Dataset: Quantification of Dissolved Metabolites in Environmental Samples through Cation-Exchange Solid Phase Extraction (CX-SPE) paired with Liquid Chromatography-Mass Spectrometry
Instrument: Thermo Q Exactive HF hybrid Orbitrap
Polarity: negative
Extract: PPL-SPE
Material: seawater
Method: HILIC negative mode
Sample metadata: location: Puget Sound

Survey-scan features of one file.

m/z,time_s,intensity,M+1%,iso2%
297.153,62,1.0e5,-,-
212.876,62,8.6e4,-,-
93.019,62,7.8e4,-,-
283.638,63,1.2e5,-,-
337.331,63,9.3e4,-,-
211.278,63,7.7e4,-,-
93.045,63,7.5e4,-,-
185.045,63,6.9e4,-,-
63.961,63,5.2e4,-,-
178.054,63,5.1e4,-,-
176.094,63,5.1e4,-,-
252.100,63,5.1e4,-,-
117.055,63,4.6e4,-,-
91.039,63,4.5e4,-,-
225.089,64,1.3e5,-,-
184.062,64,1.3e5,-,-
188.094,64,1.1e5,-,-
61.027,64,8.9e4,-,-
172.051,64,5.0e4,-,-
63.961,64,4.2e4,-,-
188.057,65,8.5e4,-,-
115.050,65,5.2e4,-,-
227.157,66,7.1e4,-,-
196.025,66,6.4e4,-,-
228.205,66,4.5e4,-,-
104.024,67,1.1e5,-,-
167.836,67,5.3e4,-,-
93.019,67,4.9e4,-,-
215.082,67,4.4e4,-,-
68.024,68,4.9e4,-,-
61.115,69,1.4e5,-,-
206.163,70,9.3e4,-,-
421.169,70,5.8e4,-,-
133.065,70,5.6e4,-,-
152.071,70,4.8e4,-,-
157.086,70,4.5e4,-,-
208.043,71,4.7e4,-,-
146.071,72,2.5e5,-,-
125.035,72,1.4e5,-,-
211.912,72,1.2e5,-,-
228.089,72,1.1e5,-,-
212.235,72,1.1e5,-,-
158.071,72,1.1e5,-,-
151.062,72,9.4e4,-,-
164.082,72,8.5e4,-,-
140.071,72,7.6e4,-,-
63.999,72,7.3e4,-,-
146.024,72,7.1e4,-,-
119.048,72,6.5e4,-,-
250.145,72,5.9e4,-,-
147.019,72,5.2e4,-,-
265.157,72,4.9e4,-,-
135.035,72,4.8e4,-,-
162.030,72,4.4e4,-,-
173.957,72,4.3e4,-,-
93.008,73,3.2e5,-,-
138.066,73,2.5e5,-,-
69.008,73,2.4e5,-,-
108.019,73,2.3e5,-,-
67.029,73,2.3e5,-,-
121.040,73,1.9e5,-,-
76.987,73,1.6e5,-,-
79.029,73,1.2e5,-,-
84.019,73,1.0e5,-,-
160.062,73,1.0e5,-,-
138.030,73,9.4e4,-,-
76.003,73,8.6e4,-,-
94.003,73,7.2e4,-,-
178.062,73,6.7e4,-,-
154.061,73,6.6e4,-,-
255.100,73,5.6e4,-,-
239.113,73,4.9e4,-,-
139.061,73,4.5e4,-,-
164.057,73,4.3e4,-,-
257.116,73,4.2e4,-,-
337.906,74,8.6e4,-,-
265.148,74,8.2e4,-,-
235.121,75,1.3e5,-,-
167.053,75,1.1e5,-,-
339.200,77,1.0e5,-,-
326.188,77,4.9e4,-,-
227.148,78,6.3e4,-,-
158.035,78,4.7e4,-,-
66.009,79,3.4e5,-,-
104.024,79,1.2e5,-,-
137.046,79,7.7e4,-,-
123.901,79,7.7e4,-,-
94.040,79,7.4e4,-,-
149.035,79,4.2e4,-,-
212.133,80,9.1e4,-,-
134.864,80,6.5e4,-,-
117.928,80,4.5e4,-,-
257.240,80,4.2e4,-,-
154.947,81,1.2e5,-,-
196.064,81,1.2e5,-,-
132.867,81,9.0e4,-,-
125.071,81,4.5e4,-,-
312.172,82,5.4e4,-,-
251.096,83,5.7e4,-,-
122.967,84,1.2e5,-,-
165.040,84,1.0e5,-,-
61.027,84,7.8e4,-,-
227.142,84,5.8e4,-,-
293.176,86,2.5e5,31,-
309.171,86,1.6e5,-,-
212.235,86,5.2e4,-,-
229.063,87,1.2e5,-,-
332.896,87,6.5e4,-,-
185.154,87,6.5e4,-,-
201.149,87,6.4e4,-,-
275.012,87,6.4e4,-,-
170.101,87,4.4e4,-,-
242.966,87,9.0e4,-,-
244.964,87,7.8e4,-,-
61.017,88,1.5e5,-,-
221.154,88,6.1e4,-,-
253.145,89,3.0e5,-,-
187.133,89,2.5e5,-,-
334.875,89,2.3e5,-,-
336.873,89,1.3e5,-,-
294.844,89,1.3e5,-,-
445.152,89,5.3e4,-,-
435.130,89,5.1e4,-,-
254.966,90,2.4e5,-,-
256.964,90,2.3e5,-,-
209.095,90,1.4e5,-,-
275.060,90,1.3e5,-,-
209.154,90,1.3e5,-,-
332.877,90,1.0e5,-,-
300.972,90,9.5e4,-,-
302.970,90,8.4e4,-,-
447.203,90,4.9e4,-,-
272.960,90,4.5e4,-,-
229.144,91,2.3e5,-,-
327.182,91,8.4e4,-,-
261.077,91,5.5e4,-,-
256.946,91,5.4e4,-,-
255.080,92,1.3e5,-,-
405.119,92,9.0e4,-,-
338.133,92,6.8e4,-,-
411.166,92,6.3e4,-,-
417.192,92,5.6e4,-,-
179.071,93,2.4e5,-,-
375.145,93,2.0e5,-,-
283.155,93,1.6e5,-,-
346.738,93,1.4e5,-,-
389.161,93,1.4e5,-,-
167.053,93,1.4e5,-,-
386.789,93,1.2e5,-,-
384.791,93,1.1e5,-,-
255.160,93,1.0e5,-,-
423.166,93,9.1e4,-,-
249.150,93,7.7e4,-,-
431.172,93,7.4e4,-,-
221.045,93,6.5e4,-,-
111.008,93,5.5e4,-,-
221.082,94,2.7e5,-,-
241.145,94,2.6e5,-,-
333.135,94,2.5e5,-,-
377.161,94,2.4e5,-,-
361.166,94,2.0e5,-,-
363.109,94,1.5e5,-,-
177.092,94,1.4e5,-,-
348.736,94,1.3e5,-,-
391.177,94,1.3e5,-,-
419.172,94,1.2e5,-,-
421.187,94,9.6e4,-,-
403.176,94,9.5e4,-,-
393.193,94,8.6e4,-,-
291.160,94,8.5e4,-,-
375.109,94,8.3e4,-,-
364.149,94,7.1e4,-,-
320.859,95,2.5e5,-,-
211.134,95,1.8e5,-,-
215.128,95,1.7e5,-,-
325.166,95,1.3e5,-,-
277.145,95,1.2e5,-,-
389.125,95,1.2e5,-,-
322.857,95,1.1e5,-,-
215.165,95,9.9e4,-,-
215.010,95,7.7e4,-,-
227.136,95,7.6e4,-,-
296.122,95,7.3e4,-,-
214.935,95,6.8e4,-,-
308.842,95,5.7e4,-,-
61.036,95,5.7e4,-,-
100.960,95,5.0e4,-,-
247.134,96,1.1e5,-,-
225.150,96,9.2e4,-,-
283.629,96,8.5e4,-,-
216.932,96,6.0e4,-,-
269.140,97,2.1e5,-,-
156.066,97,1.3e5,-,-
223.134,97,1.2e5,-,-
183.004,97,1.1e5,-,-
306.844,97,1.1e5,-,-
373.130,97,8.3e4,-,-
313.166,97,8.1e4,-,-
385.151,97,5.5e4,-,-
335.151,98,3.3e5,24,-
